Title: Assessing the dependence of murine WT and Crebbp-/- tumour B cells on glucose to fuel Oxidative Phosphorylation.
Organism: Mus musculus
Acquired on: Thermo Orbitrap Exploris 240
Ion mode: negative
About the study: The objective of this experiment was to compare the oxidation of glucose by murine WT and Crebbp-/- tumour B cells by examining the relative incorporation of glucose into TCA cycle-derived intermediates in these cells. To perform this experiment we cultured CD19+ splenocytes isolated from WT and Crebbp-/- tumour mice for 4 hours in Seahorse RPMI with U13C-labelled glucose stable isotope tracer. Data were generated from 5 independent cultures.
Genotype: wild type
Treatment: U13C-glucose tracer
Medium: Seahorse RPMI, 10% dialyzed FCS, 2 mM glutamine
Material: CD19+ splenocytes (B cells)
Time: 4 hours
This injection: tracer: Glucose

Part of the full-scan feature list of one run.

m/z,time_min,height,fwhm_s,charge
117.929,17.04,1.1e5,4,-
272.883,17.04,8.1e4,5,-
192.911,17.04,5.9e4,6,-
156.943,17.10,1.4e5,202,-
94.993,17.13,4.7e5,41,-
140.966,17.18,4.0e4,201,-
162.960,17.35,1.4e5,8,-
162.960,17.45,1.3e5,6,-
117.929,17.48,2.1e5,4,-
195.906,17.48,1.6e5,5,-
114.934,17.48,8.0e4,7,-
272.883,17.48,6.8e4,7,-
118.918,17.48,6.4e4,5,-
192.911,17.48,4.2e4,8,-
162.960,17.61,1.2e5,8,-
272.883,17.66,4.0e4,4,-
162.960,17.68,1.1e5,10,-
250.948,17.69,2.3e5,190,-
172.970,17.69,1.5e5,178,-
191.020,17.74,6.2e4,181,-
94.993,17.76,4.6e5,46,-
329.925,17.76,3.4e4,181,-
195.906,17.81,1.1e5,4,-
192.911,17.81,4.0e4,14,-
162.960,17.86,1.1e5,11,-
272.883,17.88,5.6e4,5,-
123.946,17.91,1.5e5,7,-
117.929,17.91,1.4e5,4,-
114.934,17.91,5.8e4,3,-
162.960,18.03,1.1e5,4,-
272.883,18.03,4.0e4,6,-
162.960,18.08,9.4e4,7,-
96.960,18.14,3.4e4,226,-
162.960,18.19,9.6e4,6,-
237.124,18.22,3.9e5,159,-
195.906,18.29,2.7e5,4,-
117.929,18.29,1.6e5,4,-
272.883,18.29,1.3e5,6,-
114.934,18.29,6.5e4,4,-
118.918,18.29,5.1e4,5,-
